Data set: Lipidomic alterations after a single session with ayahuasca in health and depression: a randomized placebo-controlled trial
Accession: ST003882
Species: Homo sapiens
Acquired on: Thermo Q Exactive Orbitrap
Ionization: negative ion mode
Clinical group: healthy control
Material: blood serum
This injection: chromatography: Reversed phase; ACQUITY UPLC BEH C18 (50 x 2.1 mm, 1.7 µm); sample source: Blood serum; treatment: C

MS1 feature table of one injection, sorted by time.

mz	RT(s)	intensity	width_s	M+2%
469.158	684	2.2e5	4	-
397.332	684	2.0e5	6	-
217.014	684	4.3e5	60	-
806.618	684	4.0e5	21	-
521.530	684	3.3e5	9	-
621.001	684	2.9e5	63	-
340.294	684	2.5e5	5	-
307.095	684	2.5e5	6	-
216.989	684	2.0e5	14	-
473.279	685	3.8e5	29	-
885.901	685	3.2e5	5	-
452.294	685	2.7e5	17	-
300.081	685	2.6e5	6	-
519.241	685	2.1e5	10	-
297.008	685	2.0e5	17	-
847.652	686	2.9e5	22	-
427.234	686	2.1e5	7	-
144.111	686	2.0e5	6	-
366.270	687	4.2e5	119	-
193.962	687	1.6e5	5	-
886.904	687	2.0e5	4	-
457.999	688	3.2e5	45	-
383.317	688	2.0e5	6	-
271.155	689	2.8e5	20	-
151.040	689	2.6e5	30	-
135.045	689	2.1e5	8	-
238.990	689	1.8e5	6	-
509.354	689	2.5e5	6	-
369.127	689	2.5e5	6	-
195.103	689	2.5e5	9	-
101.061	689	2.2e5	9	-
355.011	689	2.2e5	6	-
387.239	689	2.2e5	9	-
377.182	689	2.0e5	4	-
150.002	689	1.9e5	11	-
141.012	690	2.3e5	26	-
703.734	691	4.2e5	9	-
718.753	691	3.5e5	7	-
202.997	691	2.5e5	11	-
125.995	691	2.3e5	11	-
296.065	691	2.1e5	10	-
471.260	691	2.0e5	9	-
477.270	692	3.0e5	8	-
276.959	692	2.9e5	52	-
343.140	692	2.7e5	15	-
410.163	692	2.7e5	14	-
261.134	692	2.3e5	16	-
314.169	692	2.2e5	9	-
243.087	692	2.1e5	7	-
159.976	692	1.8e5	7	-
418.215	692	2.8e5	34	-
173.004	692	2.6e5	38	-
379.198	692	2.5e5	18	-
139.076	692	2.2e5	14	-
375.178	692	1.5e5	8	-
627.018	693	2.3e5	28	-
704.737	693	2.1e5	7	-
459.327	694	3.8e5	87	-
257.240	694	2.7e5	12	-
485.308	694	2.6e5	17	-
234.976	694	2.5e5	19	-
494.224	694	2.3e5	9	-
396.146	694	2.2e5	10	-
483.173	694	2.0e5	8	-
487.291	694	2.4e5	15	-
257.052	694	1.9e5	5	-
149.061	694	1.8e5	12	-
745.780	695	3.6e5	5	-
362.982	695	3.4e5	59	-
199.053	695	1.8e5	7	-
397.162	695	1.6e5	3	-
371.244	695	1.6e5	4	-
369.128	696	2.5e5	6	-
509.354	696	2.3e5	14	-
517.265	696	1.8e5	10	-
427.234	696	1.7e5	5	-
197.082	697	2.7e5	9	-
353.306	697	2.5e5	15	-
465.986	697	2.4e5	15	-
433.281	697	2.3e5	5	-
317.124	697	2.1e5	11	-
759.795	697	3.1e5	8	-
311.150	697	2.7e5	27	-
299.223	697	2.6e5	22	-
501.307	697	2.4e5	37	-
135.045	697	2.1e5	5	-
295.095	697	2.1e5	5	-
208.015	698	2.2e5	9	-
387.239	698	2.0e5	4	-
387.275	698	2.0e5	16	-
315.254	698	1.6e5	5	-
365.236	699	2.3e5	6	-
281.174	699	2.2e5	12	-
178.978	699	2.2e5	12	-
515.322	699	1.9e5	6	-
469.158	699	1.7e5	12	-
545.332	699	1.5e5	6	-
229.144	699	3.8e5	124	-
409.405	699	2.0e5	6	-
313.202	699	1.9e5	9	-
381.168	699	1.8e5	14	-
429.249	700	3.5e5	86	-
531.282	700	3.2e5	78	-
787.827	700	3.1e5	5	-
669.296	700	3.0e5	30	-
340.294	700	2.8e5	84	-
464.015	700	2.5e5	5	-
254.949	700	2.0e5	6	-
309.153	700	1.7e5	8	-
313.275	700	1.7e5	4	-
461.239	701	3.8e5	73	-
351.252	701	2.9e5	23	-
216.918	701	1.5e5	5	-
431.192	702	2.3e5	10	-
337.205	702	2.2e5	8	-
257.052	702	2.8e5	4	-
487.254	702	2.4e5	19	-
297.170	702	2.2e5	6	-
110.976	702	2.1e5	12	-
407.283	702	2.1e5	8	-
167.071	702	2.0e5	7	-
459.224	703	2.8e5	14	-
159.103	703	2.1e5	19	-
297.134	703	1.9e5	4	-
801.842	704	2.8e5	7	-
377.218	704	2.5e5	32	-
477.234	704	2.1e5	10	-
413.254	704	2.1e5	9	-
183.033	704	1.8e5	5	-
369.191	705	2.7e5	25	-
214.153	705	2.7e5	19	-
137.061	705	2.5e5	13	-
353.270	705	1.9e5	7	-
397.162	705	2.8e5	4	-
443.228	705	2.7e5	24	-
241.071	705	2.6e5	9	-
353.342	705	2.0e5	4	-
301.011	705	1.9e5	10	-
353.216	705	1.9e5	10	-
536.271	706	2.1e5	7	-
373.223	707	3.4e5	20	-
153.092	707	3.3e5	102	-
385.223	707	3.1e5	50	-
198.113	707	2.8e5	93	-
126.905	707	2.4e5	19	-
450.198	707	2.2e5	5	-
478.229	707	2.1e5	7	-
195.103	707	2.1e5	14	-
279.233	707	4.1e5	61	-
661.548	707	3.6e5	63	-
117.056	707	2.9e5	14	-
283.118	707	2.8e5	19	-
243.196	707	2.4e5	12	-
203.093	707	2.0e5	10	-
101.061	707	2.0e5	7	-
311.223	708	3.5e5	65	-
357.156	708	2.7e5	16	-
520.970	708	2.1e5	17	-
423.421	708	2.1e5	14	-
443.301	708	2.0e5	6	-
477.270	709	2.9e5	17	-
495.442	709	2.7e5	24	-
108.996	709	2.5e5	22	-
452.214	709	2.5e5	6	-
320.110	709	2.0e5	9	-
269.103	709	2.0e5	3	-
144.111	709	1.8e5	6	-
301.202	710	3.6e5	62	-
517.265	710	2.4e5	9	-
467.374	710	2.4e5	23	-
660.553	710	4.2e5	93	-
387.166	710	3.5e5	101	-
399.239	710	3.4e5	79	-
385.187	710	3.3e5	84	-
517.301	710	3.3e5	71	-
211.097	710	2.9e5	13	-
297.170	710	2.8e5	5	-
127.040	710	2.7e5	38	-
410.163	710	2.6e5	12	-
313.202	710	1.7e5	4	-
408.190	711	3.9e5	96	-
643.554	711	3.7e5	88	-
135.045	711	2.5e5	10	-
233.103	711	2.2e5	17	-
253.085	711	2.1e5	9	-
371.171	712	4.3e5	84	-
341.270	712	4.3e5	85	-
417.249	712	4.2e5	73	-
327.145	712	3.7e5	84	-
367.285	712	3.3e5	89	-
409.405	712	3.2e5	40	-
343.212	712	3.1e5	92	-
311.259	712	3.1e5	89	-
315.254	712	2.8e5	53	-
381.132	712	2.4e5	11	-
267.124	712	2.4e5	9	-
313.275	712	2.3e5	10	-
415.270	712	2.2e5	3	-
187.061	712	2.0e5	9	-
487.254	712	3.2e5	9	-
